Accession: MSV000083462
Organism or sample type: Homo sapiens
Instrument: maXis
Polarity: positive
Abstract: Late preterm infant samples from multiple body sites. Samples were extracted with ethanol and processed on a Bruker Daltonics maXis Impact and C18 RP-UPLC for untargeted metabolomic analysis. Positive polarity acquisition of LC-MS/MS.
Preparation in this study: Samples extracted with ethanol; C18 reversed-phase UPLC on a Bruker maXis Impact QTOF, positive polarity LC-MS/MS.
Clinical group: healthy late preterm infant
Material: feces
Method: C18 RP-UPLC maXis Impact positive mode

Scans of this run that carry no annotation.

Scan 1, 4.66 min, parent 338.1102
338.111, 100.0
197.013, 48.3
149.014, 22.8
215.024, 21.6
105.037, 19.7
151.010, 14.4
167.024, 12.9

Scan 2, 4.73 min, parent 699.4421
387.207, 100.0
369.197, 75.4
388.209, 32.2
407.058, 27.0
370.199, 20.6
699.441, 11.9
267.074, 11.5
287.117, 10.3
389.214, 9.7
371.209, 8.5
369.142, 7.5
389.051, 6.2
285.081, 5.6
403.196, 5.6
247.085, 5.4
351.190, 5.4
385.164, 5.2

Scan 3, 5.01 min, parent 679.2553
365.138, 100.0
337.107, 52.9
366.141, 22.0
338.109, 10.0

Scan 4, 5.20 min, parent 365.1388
365.139, 100.0
105.034, 10.8
197.016, 10.1
215.025, 7.8
149.063, 6.1
179.002, 5.8
285.063, 5.4

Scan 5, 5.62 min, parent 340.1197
163.077, 100.0
105.035, 94.2
338.110, 33.6
337.111, 7.1
215.021, 6.1
197.013, 5.0
149.059, 4.9
283.026, 4.8

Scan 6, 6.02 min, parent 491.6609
334.100, 100.0
149.061, 61.8
105.034, 40.0
475.111, 28.9
335.102, 12.4
371.084, 12.2
215.025, 10.1
389.094, 8.9
285.067, 8.8
476.115, 8.3
267.056, 6.6
150.064, 6.5
197.014, 6.1

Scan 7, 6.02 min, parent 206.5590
105.035, 100.0
197.014, 61.4
179.004, 43.3
160.990, 20.2
77.041, 19.1
95.050, 15.4
150.984, 9.7
117.001, 6.2
198.017, 5.8
165.995, 4.4
106.039, 4.3

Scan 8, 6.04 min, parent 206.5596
105.035, 100.0
197.014, 83.3
179.004, 50.4
77.040, 21.8
160.993, 19.9
95.051, 13.2
150.983, 10.7
106.038, 7.8
117.002, 6.3
165.997, 6.3
168.996, 5.6
202.016, 5.5

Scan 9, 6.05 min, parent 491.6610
334.100, 100.0
149.061, 62.7
105.035, 41.0
475.111, 28.9
371.084, 13.7
335.103, 12.2
215.025, 10.9
389.095, 9.8
285.067, 9.0
476.116, 8.2
197.014, 7.5
150.064, 6.8
267.057, 6.1
179.003, 4.1

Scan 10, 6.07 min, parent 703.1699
407.060, 100.0
409.058, 30.6
408.064, 20.2
389.051, 17.3
285.068, 6.5
149.061, 5.8
391.048, 5.2
410.061, 4.5
267.056, 4.5

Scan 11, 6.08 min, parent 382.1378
382.138, 100.0
149.061, 41.5
105.034, 25.8
215.022, 19.7
150.066, 14.5
165.094, 7.8
334.097, 7.3
373.225, 5.9

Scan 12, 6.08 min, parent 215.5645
105.035, 100.0
197.014, 79.8
179.005, 50.9
95.051, 16.2
160.993, 14.6
117.002, 6.2
106.039, 6.1
165.995, 6.1

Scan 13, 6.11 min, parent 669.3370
373.230, 100.0
391.240, 31.3
374.234, 23.6
669.338, 17.3
355.220, 12.4
392.243, 8.3
371.214, 5.3
337.111, 4.4

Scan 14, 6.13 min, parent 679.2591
365.140, 100.0
337.108, 49.2
366.143, 20.1
338.111, 10.0

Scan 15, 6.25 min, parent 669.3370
373.230, 100.0
337.108, 60.4
391.239, 50.1
371.214, 20.5
374.235, 17.6
355.220, 17.5
669.340, 15.9
392.243, 14.8
622.035, 13.9
338.109, 12.2
353.096, 6.8
247.087, 4.9
243.096, 4.7
356.227, 4.6
337.208, 4.6
149.061, 4.5

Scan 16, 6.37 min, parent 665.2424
351.123, 100.0
337.108, 87.0
352.127, 21.9
338.110, 19.2
622.030, 4.6
371.217, 4.2

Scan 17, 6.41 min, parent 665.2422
351.125, 100.0
337.107, 93.4
352.128, 18.1
622.029, 14.4
338.106, 13.7
371.216, 9.4
367.188, 7.4
663.440, 6.1
365.162, 5.2
353.072, 4.9
385.195, 4.9
337.277, 4.7
389.224, 4.7
285.066, 4.6

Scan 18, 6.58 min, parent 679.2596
337.108, 100.0
365.139, 64.7
338.111, 20.9
366.143, 13.4

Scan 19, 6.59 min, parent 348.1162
105.035, 100.0
215.025, 42.1
149.061, 40.8
197.012, 31.6
163.077, 19.4
179.001, 16.9
106.039, 14.6
160.991, 6.5
164.081, 6.2
150.065, 5.3

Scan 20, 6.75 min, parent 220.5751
215.025, 100.0
105.036, 88.1
197.015, 68.9
179.003, 42.0
150.985, 13.5
160.992, 12.2
95.051, 11.3
77.041, 9.2
198.017, 7.6
216.029, 5.9
106.041, 5.5

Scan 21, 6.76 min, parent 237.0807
105.035, 100.0
215.025, 46.4
197.015, 35.3
179.003, 26.5
131.004, 17.0
95.051, 12.1
163.078, 11.6
149.014, 11.3
106.040, 8.5
77.040, 6.1
150.985, 5.5

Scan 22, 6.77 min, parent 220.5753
215.024, 100.0
105.035, 92.3
197.014, 60.8
179.004, 41.9
160.992, 17.3
77.039, 10.9
95.050, 7.2
150.986, 7.0
216.031, 6.0
168.996, 5.9
198.020, 5.5

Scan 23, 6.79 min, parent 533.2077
163.077, 100.0
105.034, 81.3
362.132, 69.6
503.143, 67.2
399.116, 44.9
301.113, 28.8
521.153, 28.0
504.147, 21.2
215.025, 14.9
381.103, 14.0
400.120, 12.7
164.081, 12.3
522.155, 11.6
149.061, 9.5
363.136, 9.4
197.015, 8.3
106.037, 5.7
179.002, 5.1
240.094, 4.8
505.148, 4.6
319.049, 4.2

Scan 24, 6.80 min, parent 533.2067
163.077, 100.0
503.143, 82.2
362.132, 80.9
105.034, 78.8
399.116, 50.3
301.113, 36.8
521.154, 28.5
504.146, 25.7
164.081, 13.0
215.023, 12.5
400.117, 12.3
381.106, 11.5
319.053, 11.1
522.154, 9.4
363.136, 9.2
106.039, 7.8
149.060, 6.7
505.149, 6.5
261.081, 5.6
197.014, 5.5
382.106, 5.3
179.004, 5.1

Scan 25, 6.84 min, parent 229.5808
215.025, 100.0
105.035, 78.9
197.014, 71.8
179.002, 38.2
95.051, 19.6
160.992, 15.0
216.028, 7.9
131.003, 6.9
77.039, 6.8
106.039, 6.8
150.063, 5.6
163.080, 5.3

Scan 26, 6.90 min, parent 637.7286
337.208, 100.0
355.219, 35.6
337.108, 23.3
338.211, 20.0
319.198, 16.7
133.087, 12.7
373.227, 8.6
177.113, 7.8
356.227, 7.7
89.061, 7.4
291.235, 6.3
188.106, 5.5
451.233, 5.3
247.207, 5.2
166.095, 4.4
338.111, 4.4

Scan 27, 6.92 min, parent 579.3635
133.088, 100.0
247.210, 61.5
177.115, 58.3
121.066, 56.9
89.060, 50.5
451.234, 49.9
407.208, 47.0
495.261, 42.3
144.078, 39.0
165.091, 37.0
147.082, 27.7
291.235, 25.9
166.093, 21.6
188.105, 21.5
365.145, 20.5
124.081, 18.6
569.322, 18.6
337.210, 18.2
408.215, 18.0
366.147, 16.7
210.122, 16.5
539.288, 16.4

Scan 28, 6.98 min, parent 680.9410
365.141, 100.0
337.108, 47.9
366.144, 20.9
133.087, 14.5
247.209, 9.1
338.111, 8.6
291.235, 7.9
177.115, 7.6
89.061, 6.7
144.079, 5.9
407.209, 4.2
451.235, 4.1

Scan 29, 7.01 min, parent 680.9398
365.140, 100.0
337.109, 49.5
366.145, 22.3
338.112, 10.6
133.088, 9.2
247.209, 5.4
89.061, 5.3
291.234, 4.5
177.114, 4.3
144.080, 4.2

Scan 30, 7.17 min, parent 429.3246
429.324, 100.0
371.214, 21.5
369.177, 11.7
215.026, 11.2
353.204, 9.0
285.068, 8.8
324.335, 7.9
407.059, 7.5
339.225, 6.0
197.015, 6.0
427.311, 5.9
106.038, 5.6
149.063, 4.3
340.225, 4.2
335.191, 4.2
105.034, 4.0
